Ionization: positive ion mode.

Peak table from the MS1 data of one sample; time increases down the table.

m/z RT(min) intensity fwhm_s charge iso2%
496.339 11.86 3.8e1 8 - -
454.290 11.86 1.5e1 4 - -
336.257 11.88 1.6e1 5 - -
158.960 11.89 6.9e1 15 - -
113.013 11.89 2.1e1 5 - -
471.240 11.89 1.6e1 4 - -
111.976 11.90 1.0e1 6 - -
489.261 11.91 4.6e1 6 - -
433.231 11.91 2.1e1 14 - -
130.966 11.91 2.5e1 4 - -
157.080 11.91 1.9e1 9 - -
184.984 11.92 2.9e1 5 - -
165.989 11.93 1.6e1 5 - -
141.958 11.94 4.7e1 8 - -
113.964 11.95 4.4e1 22 - -
111.518 11.96 3.4e1 17 - -
547.375 11.97 1.3e1 5 - -
533.365 11.99 5.7e1 8 - -
528.410 11.99 5.2e1 5 - -
572.442 11.99 2.6e1 7 - -
507.263 11.99 1.9e1 4 - -
145.954 11.99 1.8e1 8 - -
454.366 12.01 3.9e1 2 - -
467.355 12.01 3.3e1 8 - -
184.982 12.01 2.7e1 4 - -
140.992 12.01 2.6e1 4 - -
115.963 12.01 2.5e1 8 - -
349.282 12.01 1.3e1 4 - -
291.254 12.02 4.5e1 9 - -
322.296 12.02 1.9e1 5 - -
113.962 12.03 4.0e1 6 - -
424.346 12.03 3.2e1 3 - -
143.958 12.03 3.1e1 7 - -
128.948 12.04 2.5e1 24 - -
503.357 12.04 2.3e1 3 - -
145.954 12.04 2.2e1 4 - -
381.335 12.04 1.2e1 4 - -
533.357 12.05 4.8e1 5 - -
542.423 12.05 1.2e1 3 - -
504.344 12.05 1.0e1 4 - -
380.321 12.06 5.0e1 8 - -
112.517 12.07 1.8e1 10 - -
154.987 12.07 1.2e1 4 - -
314.237 12.08 3.8e1 4 - -
381.325 12.08 1.5e1 3 - -
367.315 12.08 1.3e1 7 - -
415.302 12.09 6.9e1 12 - -
446.317 12.09 4.9e1 4 - -
352.307 12.09 2.4e1 9 - -
489.340 12.10 7.0e1 3 - -
410.346 12.10 4.7e1 3 - -
424.360 12.10 2.6e1 6 - -
115.962 12.10 2.4e1 6 - -
149.952 12.10 1.1e1 4 - -
113.964 12.13 4.2e1 30 - -
241.885 12.13 2.5e1 10 - -
100.010 12.13 1.1e1 14 - -
143.962 12.14 3.9e1 4 - -
184.988 12.15 3.6e1 5 - -
518.319 12.15 2.7e1 7 - -
393.310 12.16 1.9e1 5 - -
137.966 12.16 1.2e1 3 - -
415.297 12.17 6.8e1 9 - -
110.017 12.17 3.1e1 21 - -
111.516 12.17 2.9e1 4 - -
371.281 12.18 7.0e1 9 - -
327.250 12.18 5.6e1 14 - -
349.289 12.18 2.5e1 3 - -
579.298 12.18 2.3e1 7 - -
157.084 12.18 2.0e1 3 - -
156.988 12.18 1.5e1 6 - -
277.181 12.19 3.8e1 9 - -
143.069 12.19 1.3e1 6 - -
110.019 12.20 3.0e1 3 - -
130.963 12.20 1.5e1 7 - -
523.354 12.23 3.3e1 6 - -
449.280 12.23 2.4e1 4 - -
137.962 12.24 1.2e1 3 - -
101.066 12.24 1.0e1 7 - -
349.291 12.25 2.4e1 4 - -
157.084 12.25 2.2e1 5 - -
283.222 12.25 2.1e1 8 - -
130.967 12.25 1.3e1 7 - -
178.990 12.25 1.1e1 3 - -
184.990 12.26 3.6e1 3 - -
449.291 12.26 2.4e1 5 - -
101.071 12.26 1.6e1 9 - -
112.953 12.26 1.3e1 4 - -
579.287 12.27 1.9e1 2 - -
140.954 12.27 1.6e1 5 - -
532.379 12.27 1.4e1 6 - -
100.010 12.28 2.0e1 8 - -
165.984 12.30 1.8e1 6 - -
143.962 12.32 3.9e1 8 - -
140.995 12.33 3.1e1 4 - -
223.988 12.35 1.9e1 5 - -
111.981 12.35 1.4e1 15 - -
335.262 12.35 1.7e1 5 - -
111.517 12.37 3.5e1 7 - -
101.067 12.39 1.5e1 7 - -
144.970 12.39 1.0e1 4 - -
143.957 12.40 3.3e1 3 - -
111.520 12.41 3.8e1 31 - -
165.985 12.42 2.1e1 6 - -
141.963 12.44 6.2e1 4 - -
139.989 12.44 5.7e1 21 - -
130.965 12.44 1.5e1 5 - -
182.967 12.45 3.2e1 5 - -
138.968 12.45 1.2e1 5 - -
112.515 12.46 2.1e1 11 - -
157.081 12.47 1.7e1 6 - -
115.964 12.48 3.5e1 22 - -
143.956 12.50 3.7e1 5 - -
130.967 12.50 1.3e1 4 - -
142.985 12.50 1.1e1 6 - -
101.009 12.50 1.1e1 5 - -
110.018 12.52 2.9e1 17 - -
241.884 12.52 1.8e1 3 - -
182.965 12.55 3.5e1 5 - -
165.987 12.55 2.4e1 5 - -
184.984 12.56 3.7e1 7 - -
561.394 12.56 2.0e1 7 - -
117.956 12.57 1.5e1 7 - -
100.010 12.57 1.4e1 21 - -
184.987 12.58 4.3e1 5 - -
512.413 12.58 2.6e1 7 - -
149.022 12.60 2.9e1 9 - -
556.431 12.60 1.2e1 3 - -
223.988 12.61 1.8e1 4 - -
141.986 12.62 2.1e1 6 - -
451.353 12.62 1.4e1 9 - -
182.966 12.63 3.5e1 4 - -
130.970 12.63 1.1e1 4 - -
101.506 12.66 1.5e1 8 - -
124.957 12.66 1.1e1 5 - -
473.346 12.68 5.5e1 3 - -
141.959 12.68 3.7e1 3 - -
117.961 12.68 1.3e1 5 - -
327.242 12.68 1.1e1 4 - -
245.882 12.69 1.0e1 6 - -
110.018 12.71 3.4e1 17 - -
140.993 12.74 3.3e1 15 - -
243.882 12.75 2.0e1 6 - -
115.966 12.76 2.9e1 8 - -
474.350 12.77 1.4e1 5 - -
128.951 12.78 2.2e1 6 - -
451.353 12.79 1.4e1 5 - -
111.980 12.79 1.3e1 4 - -
512.416 12.80 1.0e1 2 - -
100.006 12.83 1.3e1 3 - -
138.981 12.83 1.2e1 4 - -
184.984 12.84 4.7e1 20 - -
112.517 12.84 2.6e1 20 - -
145.954 12.85 1.9e1 3 - -
142.989 12.85 1.4e1 4 - -
153.953 12.85 1.2e1 10 - -
165.984 12.86 1.6e1 9 - -
113.962 12.88 3.4e1 16 - -
424.359 12.88 1.5e1 5 - -
468.393 12.90 1.3e1 5 - -
140.950 12.90 1.0e1 6 - -
338.273 12.91 2.8e1 8 - -
473.347 12.92 3.0e1 4 - -
140.996 12.92 2.8e1 5 - -
385.287 12.93 6.5e1 3 - -
223.984 12.93 2.1e1 4 - -
491.268 12.94 1.2e1 6 - -
114.009 12.94 1.1e1 4 - -
363.304 12.95 2.5e1 6 - -
474.335 12.95 1.3e1 6 - -
243.882 12.97 2.8e1 6 - -
165.991 12.98 1.8e1 7 - -
145.950 13.00 2.0e1 4 - -
531.263 13.01 3.5e1 9 1 -
115.964 13.01 2.9e1 22 - -
896.505 13.01 1.0e1 3 - -
491.264 13.01 1.0e1 3 - -
341.269 13.02 4.3e1 13 - -
385.288 13.02 4.2e1 3 - -
241.883 13.02 2.0e1 7 - -
429.312 13.03 3.2e1 4 - -
100.010 13.03 1.6e1 5 - -
245.881 13.03 1.4e1 5 - -
113.014 13.05 2.3e1 56 - -
158.961 13.06 3.9e1 6 - -
165.985 13.06 2.0e1 4 - -
110.016 13.06 3.0e1 28 - -
341.263 13.10 4.5e1 9 - -
154.989 13.10 1.0e1 3 - -
178.989 13.11 1.1e1 4 - -
157.083 13.12 1.7e1 6 - -
429.316 13.12 1.9e1 4 - -
100.007 13.12 1.4e1 5 - -
113.016 13.13 2.4e1 5 - -
101.069 13.13 2.0e1 8 - -
140.993 13.16 4.2e1 34 - -
157.080 13.16 2.0e1 4 - -
143.961 13.17 5.4e1 11 - -
241.880 13.17 2.4e1 4 - -
337.259 13.17 2.0e1 7 - -
